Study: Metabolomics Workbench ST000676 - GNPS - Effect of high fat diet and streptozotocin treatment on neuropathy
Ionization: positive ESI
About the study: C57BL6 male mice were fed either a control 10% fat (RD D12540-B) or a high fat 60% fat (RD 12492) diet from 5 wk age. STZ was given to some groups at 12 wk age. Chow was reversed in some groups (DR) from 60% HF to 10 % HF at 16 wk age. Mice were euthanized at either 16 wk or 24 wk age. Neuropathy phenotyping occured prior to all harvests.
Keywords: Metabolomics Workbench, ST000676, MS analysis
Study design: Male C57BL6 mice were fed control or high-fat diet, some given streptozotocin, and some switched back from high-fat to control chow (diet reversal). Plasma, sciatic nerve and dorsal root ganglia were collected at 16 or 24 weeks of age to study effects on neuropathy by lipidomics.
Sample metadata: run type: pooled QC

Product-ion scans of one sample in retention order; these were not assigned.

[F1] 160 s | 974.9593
strong (>30%): 637.3057 659.2878 974.9614
medium (5-30%): 581.2406 638.3101 639.3143 654.3330
weak (<5%): 655.3441 660.2915 966.4461

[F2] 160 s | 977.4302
strong (>30%): 659.2874 977.4398
medium (5-30%): 660.2906
weak (<5%): 637.2985 638.3076 639.3044 659.7972

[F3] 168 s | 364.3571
strong (>30%): 151.0952 347.3152
medium (5-30%): 89.0598 133.0853
weak (<5%): 107.0702

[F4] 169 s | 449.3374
strong (>30%): 59.0623 449.3415
weak (<5%): 88.1085 171.1435 367.2429 386.3426 389.0189 391.2383 414.3505 431.3690

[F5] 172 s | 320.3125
strong (>30%): 89.0608 107.0703 303.2886 320.3141
weak (<5%): 85.1009 200.0585 219.0840 227.2350 279.0538 285.1735

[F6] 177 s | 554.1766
strong (>30%): 355.0696 371.1007
medium (5-30%): 207.0311 223.0625 266.9989 281.0510 297.0808 519.1385 537.1504 554.1755

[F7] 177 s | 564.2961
strong (>30%): 443.2232 504.2743 564.2960
medium (5-30%): 461.2287
weak (<5%): 161.9609 179.9787 235.9939 503.1762 503.2627 546.2849

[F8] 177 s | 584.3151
strong (>30%): 539.2527 584.3131
medium (5-30%): 159.0796 483.1773 483.1979
weak (<5%): 175.0134 231.0744 371.1075 373.1043 526.2551

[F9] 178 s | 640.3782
strong (>30%): 640.3818
medium (5-30%): 102.1284 622.3793
weak (<5%): 59.0638 101.1090 499.3886 543.0864 597.3428 597.3569 602.2449

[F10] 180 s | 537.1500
strong (>30%): 355.0692 371.0997
medium (5-30%): 223.0646 267.0010 281.0529 282.0572 341.0208 481.1691
weak (<5%): 207.0288 519.1476

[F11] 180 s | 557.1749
strong (>30%): 357.0663 358.0677 372.1001 373.0998 374.0971 557.1753
medium (5-30%): 223.0630 356.0683 540.1445 540.2561

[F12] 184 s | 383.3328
strong (>30%): 301.1413 383.3297
medium (5-30%): 323.2277
weak (<5%): 81.0707 95.0861 117.0716 207.0282 351.2961 365.2995 365.3282

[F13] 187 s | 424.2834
strong (>30%): 323.2249 424.2806
medium (5-30%): 237.1497 239.1476 341.2475 389.2930 407.3344
weak (<5%): 308.2892 383.2606 407.2892

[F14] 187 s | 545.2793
strong (>30%): 435.1703 545.2840
medium (5-30%): 183.0431 229.0023 379.0991
weak (<5%): 59.0654 165.0380 406.4892 471.1898 485.2068

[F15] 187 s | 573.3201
strong (>30%): 161.1306 573.3200
medium (5-30%): 133.0627 263.1315 411.1795 439.2327 529.2592
weak (<5%): 119.0813 133.1075 511.1841

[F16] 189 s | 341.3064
strong (>30%): 323.2256
medium (5-30%): 59.0595 152.0637 228.0955 229.0416 281.0622 296.2913 301.1392 323.2876
weak (<5%): 153.0661

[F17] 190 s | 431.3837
strong (>30%): 161.0338 329.2550 396.3478 431.3790
medium (5-30%): 59.0623 165.0871 244.1902 312.2933 312.3095 330.2558

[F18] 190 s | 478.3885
strong (>30%): 88.1121 478.3956
medium (5-30%): 167.9963 185.0719 377.1251 437.1917 442.3225 461.3680
weak (<5%): 442.2141 461.2998

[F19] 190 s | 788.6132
strong (>30%): 443.2723 444.2654 603.5316
medium (5-30%): 184.0733 309.2086 310.2144 654.5009 668.5168 728.5458 771.5519

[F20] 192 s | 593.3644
strong (>30%): 593.3615
medium (5-30%): 307.1118 363.1726 419.2307 475.2937
weak (<5%): 251.0504 417.8934 463.3444 537.2931 575.3747

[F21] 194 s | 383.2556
strong (>30%): 323.2253 383.2549
medium (5-30%): 301.1394
weak (<5%): 309.2095 322.2088 324.2255 341.2371 365.3280

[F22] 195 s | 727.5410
strong (>30%): 667.5182
medium (5-30%): 309.2095 383.2481 443.2662 607.4955 727.5371
weak (<5%): 323.2246 668.5228

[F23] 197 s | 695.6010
strong (>30%): 351.3072 695.6005
medium (5-30%): 350.3039
weak (<5%): 59.0620 329.2395 367.2848 368.2791 580.5281 635.5036 675.5225

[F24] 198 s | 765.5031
strong (>30%): 705.4686 765.5031
medium (5-30%): 481.2148
weak (<5%): 421.2114 481.2332 487.2426 598.2820 691.4550 707.4811 727.5289

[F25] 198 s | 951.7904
strong (>30%): 667.5184 951.7840
medium (5-30%): 301.1454 329.2452 607.3925 607.4972 891.7463
weak (<5%): 323.2300 673.5455 891.7914

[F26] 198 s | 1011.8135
strong (>30%): 667.5201 1011.8054
medium (5-30%): 727.4501 951.6833 951.7086
weak (<5%): 667.5754 727.5383 727.5647 951.7292 951.8208

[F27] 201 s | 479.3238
strong (>30%): 88.1124 479.3244
medium (5-30%): 59.0624 89.1160
weak (<5%): 88.0735 391.2771 405.3155 438.2436 438.3056 461.4308

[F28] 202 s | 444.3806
strong (>30%): 59.0623 444.3788
medium (5-30%): 324.2258
weak (<5%): 185.1164 311.2974 323.2251 384.2549 409.3730 427.3234 427.3755

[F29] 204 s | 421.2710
strong (>30%): 169.0257 386.3326 421.2735
medium (5-30%): 59.0630 112.9989 143.1548 257.0009 404.3452
weak (<5%): 231.0102 361.1513

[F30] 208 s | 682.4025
strong (>30%): 637.3383 665.3384
medium (5-30%): 59.0631 119.0856 307.1203 353.1875 411.1824 531.2687 581.2843 637.3763

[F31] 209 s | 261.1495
strong (>30%): 98.9749 140.0046
medium (5-30%): 99.9744 99.9839 141.0429 158.9891 159.0360 160.0123 160.0399 226.1186

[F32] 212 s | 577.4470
strong (>30%): 577.4462
medium (5-30%): 173.1512 413.2633 532.2771 568.9330
weak (<5%): 59.0504 119.0850 231.1978 233.1763 398.2082

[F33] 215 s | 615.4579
strong (>30%): 615.4548
medium (5-30%): 133.0866 606.9404
weak (<5%): 119.0832 337.1302 397.2567 413.2658 555.2491 570.3723 580.0995

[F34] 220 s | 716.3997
strong (>30%): 716.4034
medium (5-30%): 671.3447 675.2583
weak (<5%): 285.1668 411.1978 431.2271 511.2664 549.2734 551.2827 601.5114

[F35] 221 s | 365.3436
strong (>30%): 109.1016 320.2897
medium (5-30%): 59.0671 67.0554 69.0670 88.1131 149.0199 279.1598 320.2768 320.3061

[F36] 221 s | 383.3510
strong (>30%): 109.1011 301.1408
medium (5-30%): 127.1097 365.3128 365.3495
weak (<5%): 67.0561 81.0705 83.0868 239.2386 323.2248

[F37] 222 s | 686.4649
strong (>30%): 279.1573 391.2818
medium (5-30%): 149.0224 167.0323 205.0858 686.4609
weak (<5%): 113.1306 261.1453 408.3177

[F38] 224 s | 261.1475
strong (>30%): 98.9764 140.0014 141.0055 201.0294 220.1024
medium (5-30%): 99.9804 158.9911 159.0308 159.9989 160.0341

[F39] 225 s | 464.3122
strong (>30%): 74.0978 447.2875 464.3142
medium (5-30%): 124.9990 181.0241 423.3191
weak (<5%): 165.0864 184.0747 423.3447 429.0894

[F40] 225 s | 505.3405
strong (>30%): 505.3399
medium (5-30%): 59.0615 362.2271 392.2966 470.3451 470.3671 496.8804
weak (<5%): 115.0835 134.0648 177.1287

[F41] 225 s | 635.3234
strong (>30%): 635.3234
medium (5-30%): 467.1400 523.1995 579.2681
weak (<5%): 163.1091 219.1745 241.1997 279.1146 335.1714 361.0884

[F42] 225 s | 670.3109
strong (>30%): 653.2805
medium (5-30%): 541.1592 597.2246 670.3105
weak (<5%): 329.1016 653.3506 653.3724

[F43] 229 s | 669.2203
strong (>30%): 669.2210
medium (5-30%): 59.0624 652.3568
weak (<5%): 279.0952 353.1883 413.2717 590.8315 595.2930 609.3214

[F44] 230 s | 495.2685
strong (>30%): 413.2684
medium (5-30%): 323.3480 341.3579 477.3585 495.2626
weak (<5%): 301.1392 322.3472 421.3296 477.2271 478.3389

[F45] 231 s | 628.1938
strong (>30%): 355.0699 371.1006 445.1193 628.1938
medium (5-30%): 223.0625 266.9992 281.0507 341.0176 429.0890 593.1534

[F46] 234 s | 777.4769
strong (>30%): 219.1733 648.3298 777.4833
medium (5-30%): 179.1056 524.2748 592.2672 704.3903 742.4431
weak (<5%): 217.1593 686.3813

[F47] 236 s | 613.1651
strong (>30%): 301.1470 335.1253 355.0685 357.0734 371.1018 372.1111 373.1028 431.1011
medium (5-30%): 356.0789 357.0605

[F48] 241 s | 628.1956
strong (>30%): 355.0680 371.0983 628.1935
medium (5-30%): 223.0623 266.9978 281.0493 341.0173 429.0885 445.1190 593.1570

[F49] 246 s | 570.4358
strong (>30%): 177.0903 570.4371
medium (5-30%): 371.2078
weak (<5%): 133.0626 371.2447 413.2639 444.9936 503.4354 517.3311 553.4393

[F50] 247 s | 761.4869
strong (>30%): 219.1736 761.4847
medium (5-30%): 744.4571
weak (<5%): 163.1108 179.1060 184.0718 203.1421 632.3335 688.3947 759.0579

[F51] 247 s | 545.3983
strong (>30%): 415.3355 527.3829 545.3906
medium (5-30%): 338.3050
weak (<5%): 59.0624 119.0850 132.0491 149.0744 261.1294 296.3020

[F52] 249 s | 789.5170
strong (>30%): 789.5175
medium (5-30%): 604.5409
weak (<5%): 184.0720 185.0769 219.1765 603.5342 729.3006

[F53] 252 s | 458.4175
strong (>30%): 88.1128 458.4138
medium (5-30%): 391.3559 398.2831 398.3319 398.3499 409.3238 416.3481 423.3902 441.3160

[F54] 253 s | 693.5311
strong (>30%): 693.5299
medium (5-30%): 173.1529 301.1393 302.1469 413.2655 414.2691 415.2712 578.5201 685.0222
weak (<5%): 633.3057

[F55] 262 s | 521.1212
strong (>30%): 207.0314 223.0630 281.0486
medium (5-30%): 297.0854 299.0657 521.1249
weak (<5%): 147.0625 265.0179 297.0708 503.1202

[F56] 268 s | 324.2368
strong (>30%): 149.0233 205.0860 279.1581
weak (<5%): 86.0961 305.9844 307.1862 307.2360 307.2874

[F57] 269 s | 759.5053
strong (>30%): 219.1739 759.5154
medium (5-30%): 177.1283 184.0715 266.9801 742.4469 742.4940
weak (<5%): 369.1877 661.6041 741.5654

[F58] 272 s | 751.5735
strong (>30%): 413.2655 414.2697 751.5741
weak (<5%): 173.1533 231.1941 289.2393 347.2772 360.3236 361.3248 743.0583

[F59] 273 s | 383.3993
strong (>30%): 301.1405 383.3965
medium (5-30%): 338.3428 365.3057
weak (<5%): 81.0744 295.1420 322.9874 351.3334 365.3201 365.3467

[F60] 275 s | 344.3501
strong (>30%): 327.0772 344.3489
medium (5-30%): 98.9837 174.9906 251.0015 303.1471 327.0100 327.2005
weak (<5%): 153.0683 328.0891

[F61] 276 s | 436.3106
strong (>30%): 149.0218 391.2829 419.1630
medium (5-30%): 167.0305 279.1613 376.2901 419.3135
weak (<5%): 113.1315 231.0070 261.1520

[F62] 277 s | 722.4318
strong (>30%): 722.4264
medium (5-30%): 102.1279 621.3091
weak (<5%): 101.1072 509.1818 565.2452

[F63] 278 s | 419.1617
strong (>30%): 149.0227 419.1639
medium (5-30%): 71.0867 85.1028 127.1481 275.1632 293.1734
weak (<5%): 57.0716 337.1889 363.0978

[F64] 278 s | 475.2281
strong (>30%): 419.1652 475.2245
medium (5-30%): 147.0197 363.1064 417.1572 418.1622
weak (<5%): 307.0357 335.1796 361.0942 362.0997

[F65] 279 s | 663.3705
strong (>30%): 663.3669
medium (5-30%): 401.9921 490.0466
weak (<5%): 400.9881 478.0515 509.1911 605.3387 621.2857 621.3339 622.3169

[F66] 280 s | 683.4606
strong (>30%): 623.3175 683.4620
medium (5-30%): 510.1885 511.1871 566.2503 567.2554 622.3130
weak (<5%): 454.1275 509.1840 621.3110

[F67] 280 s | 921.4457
strong (>30%): 643.2928 921.4445
medium (5-30%): 301.1411

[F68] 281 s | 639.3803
strong (>30%): 566.2507 622.3126
medium (5-30%): 335.1776 336.1810 453.1233 454.1270 509.1852 510.1883 565.2478 621.3107

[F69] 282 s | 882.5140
strong (>30%): 697.5081 882.5172
medium (5-30%): 695.5044 696.5056

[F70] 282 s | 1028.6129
strong (>30%): 621.3094 638.3350
medium (5-30%): 565.2471 1028.6080
weak (<5%): 391.2868 509.1849

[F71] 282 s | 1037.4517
strong (>30%): 621.3044 1037.4542
medium (5-30%): 417.1653 565.2554 643.2971 644.2881 977.2429
weak (<5%): 417.1486 417.1839 622.3227

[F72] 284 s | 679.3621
strong (>30%): 679.3635
medium (5-30%): 59.0631 621.3102
weak (<5%): 335.1772 453.1234 509.1862 565.2488 677.2025

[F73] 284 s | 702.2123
strong (>30%): 341.0186 355.0706 371.1019 429.0895 445.1208 702.2144
medium (5-30%): 223.0634 281.0514 297.0829 667.1774

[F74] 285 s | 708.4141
strong (>30%): 88.1129 708.4144
weak (<5%): 621.3109 706.1585

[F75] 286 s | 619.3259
strong (>30%): 335.1817 431.1353 602.3869
medium (5-30%): 337.1432

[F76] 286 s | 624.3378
strong (>30%): 511.1904 512.1917 568.2546
medium (5-30%): 224.0561 280.1166 337.1826 455.1293 456.1308 510.1879 567.2544

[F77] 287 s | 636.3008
strong (>30%): 521.4674 619.3038 621.2832 621.3128
medium (5-30%): 337.1476 509.1707 565.2551 619.2751 622.3046 622.3311

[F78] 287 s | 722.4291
strong (>30%): 102.1282 621.3115 722.4241
medium (5-30%): 509.1860
weak (<5%): 101.1071 335.1770 433.1553 453.1238 565.2488 720.1202

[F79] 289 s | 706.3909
strong (>30%): 357.0674 373.1003 706.3841
medium (5-30%): 184.0728 431.0867 433.0865 447.1189 449.1156 646.3056 671.1757

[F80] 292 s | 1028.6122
strong (>30%): 621.3100 638.3357
medium (5-30%): 391.2838 565.2474 1028.6166
weak (<5%): 509.1851

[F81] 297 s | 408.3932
strong (>30%): 149.0224 391.2834
medium (5-30%): 167.0330 279.1588 408.3939
weak (<5%): 57.0721 71.0866 113.1321 261.1454 391.3634

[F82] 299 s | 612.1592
strong (>30%): 281.0481 297.0807 355.0707 371.0995 612.1567
medium (5-30%): 207.0320 223.0606 267.0035 338.3376
weak (<5%): 487.0442

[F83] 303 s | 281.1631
strong (>30%): 149.0232 150.0259 151.0281 281.1637
medium (5-30%): 206.0907 207.0924
weak (<5%): 121.0280 122.0308 123.0319 205.0861

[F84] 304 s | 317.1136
strong (>30%): 317.1149
medium (5-30%): 256.9632
weak (<5%): 128.9539 258.2563 298.9034

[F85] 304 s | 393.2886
strong (>30%): 149.0224 150.0253 151.0283 393.2937
medium (5-30%): 167.0331 168.0367 169.0391 280.1651 281.1662
weak (<5%): 71.0866

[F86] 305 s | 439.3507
strong (>30%): 59.0622 88.1120 240.1615 285.1754 305.2667
medium (5-30%): 89.0619 95.0872 421.2600 422.2629

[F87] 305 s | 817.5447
strong (>30%): 688.3960 817.5483
medium (5-30%): 219.1729 470.2316 576.2693 632.3358 744.4572 800.5217
weak (<5%): 163.1115 526.2911

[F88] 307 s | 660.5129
strong (>30%): 184.0732 660.5148
medium (5-30%): 519.4379
weak (<5%): 125.0008 270.3119 545.4749 625.4118 643.3243 643.3959 643.4340

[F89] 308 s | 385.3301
strong (>30%): 59.0613 367.3323 368.3674 368.3864
medium (5-30%): 143.0714 159.1145 303.1399 324.9496 353.3059 367.3835

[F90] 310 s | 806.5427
strong (>30%): 708.5809 806.5425
medium (5-30%): 262.2508 528.5128 546.5267 726.5866
weak (<5%): 184.0704 564.5189 621.5566 726.5281

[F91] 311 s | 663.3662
strong (>30%): 663.3733
medium (5-30%): 59.0624 184.0708 478.0507
weak (<5%): 401.9845 495.2530 525.9055 548.4810 556.0933 568.0966

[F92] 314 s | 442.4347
strong (>30%): 59.0624
medium (5-30%): 88.1099 375.3598 384.3086 407.2543 411.3733 424.3780 425.3060 425.3336 425.4122

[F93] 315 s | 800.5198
strong (>30%): 219.1702 391.2866 392.2895 393.2912 523.4698 541.4895 720.5414 720.5823 741.4521 783.5071

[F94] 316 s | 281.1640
strong (>30%): 149.0222 150.0258 151.0275
medium (5-30%): 206.0909 207.0908 248.9912 265.0198 281.1627
weak (<5%): 121.0291 122.0301

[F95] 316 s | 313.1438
strong (>30%): 91.0542 149.0218 205.0871 313.1395
medium (5-30%): 59.0640 149.0645 239.0685
weak (<5%): 121.0264 245.2344 255.1710

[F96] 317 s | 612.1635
strong (>30%): 281.0505 297.0816 355.0700 595.1395 612.1611
medium (5-30%): 207.0311 223.0632 266.9977 299.0598 373.0810

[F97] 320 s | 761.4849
strong (>30%): 576.5053
medium (5-30%): 184.0725 575.5013 761.4905
weak (<5%): 185.0762 219.1740 620.4869 632.3115 632.3464 703.5845

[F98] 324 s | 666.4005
strong (>30%): 608.4651 621.3409
medium (5-30%): 649.3451
weak (<5%): 184.0716 415.1784 509.1870 565.2438 590.4454

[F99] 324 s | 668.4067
strong (>30%): 595.3203 651.3795 668.4041
medium (5-30%): 159.0781 215.1446 231.0787 253.1199 539.2587 623.3520
weak (<5%): 309.1853

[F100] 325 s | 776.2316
strong (>30%): 355.0698 371.1007 776.2332
medium (5-30%): 281.0502 297.0815 341.0170 429.0869 445.1199 503.1088 741.1960

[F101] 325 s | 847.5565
strong (>30%): 847.5605
medium (5-30%): 552.3376 662.6330 770.5151 789.6238
weak (<5%): 219.1735 612.3693 718.3992 830.5143 830.5404

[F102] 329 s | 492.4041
strong (>30%): 102.1274 492.4094
medium (5-30%): 149.0201 264.2717 391.2842 429.3760 447.3430 475.2768
weak (<5%): 289.1765 475.4067

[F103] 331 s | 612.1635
strong (>30%): 281.0522 355.0690 612.1619
medium (5-30%): 207.0319 223.0660 297.0825 371.1017 373.0789 400.9900 595.1328

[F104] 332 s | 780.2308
strong (>30%): 780.2265
medium (5-30%): 357.0623 372.1042 373.1008 374.0980 447.1166 745.1909
weak (<5%): 358.0679 375.0976 507.1043

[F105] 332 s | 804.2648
strong (>30%): 219.1740 220.1769 804.2633
medium (5-30%): 184.0743 221.1792 413.2646 717.4283 787.5382
weak (<5%): 222.1881 414.2778

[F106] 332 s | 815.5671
strong (>30%): 815.5629
medium (5-30%): 184.0718 219.1746 233.1874
weak (<5%): 617.5646 626.5176 635.5762 797.6305 798.5540 798.5929

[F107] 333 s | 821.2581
strong (>30%): 821.2527
medium (5-30%): 59.0613 561.5284
weak (<5%): 636.5689 723.5441 724.5696

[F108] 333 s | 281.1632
strong (>30%): 149.0219 150.0264 151.0278
medium (5-30%): 206.0888 207.0905 281.1644
weak (<5%): 121.0288 122.0326 123.0340 205.0875

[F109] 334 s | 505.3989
strong (>30%): 505.4029
medium (5-30%): 59.0621
weak (<5%): 347.3096 470.3659

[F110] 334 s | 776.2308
strong (>30%): 776.2310
medium (5-30%): 281.0496 341.0185 355.0698 371.1002 429.0903 445.1199 503.1102 741.1960
weak (<5%): 297.0811

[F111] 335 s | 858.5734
strong (>30%): 74.0979 207.9960 219.1721 427.2575 673.5129 673.5456 778.5885
medium (5-30%): 184.0747 673.5898 800.5391

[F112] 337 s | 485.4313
strong (>30%): 485.4282
medium (5-30%): 59.0625 256.2623 418.3785 450.4229 468.4659
weak (<5%): 88.1123 436.4144 468.4190

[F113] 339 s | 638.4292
strong (>30%): 621.3096 638.4323
medium (5-30%): 88.1122 453.1257 509.1856 565.2470
weak (<5%): 279.1169 335.1732 354.1883 432.1840

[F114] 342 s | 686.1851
strong (>30%): 355.0698 371.1003 686.1841
medium (5-30%): 149.0222 266.9988 279.1595 281.0507 391.2833 429.0870 545.4565

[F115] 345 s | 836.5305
strong (>30%): 695.5040 836.5269
medium (5-30%): 651.5331
weak (<5%): 385.2740 736.6137 738.6179 756.6292

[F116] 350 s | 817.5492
strong (>30%): 817.5489
medium (5-30%): 184.0728 219.1731 470.2256 526.2879 628.5386 632.3333 688.3945 759.5668 799.6506

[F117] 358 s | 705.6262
strong (>30%): 184.0725 185.0752 186.0769
medium (5-30%): 124.9994 687.5702 703.3302
weak (<5%): 86.0974

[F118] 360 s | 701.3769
strong (>30%): 184.0724 683.5638
medium (5-30%): 264.2682 265.2713 503.5026 521.5098 539.5167 603.5336 643.2995 660.3002
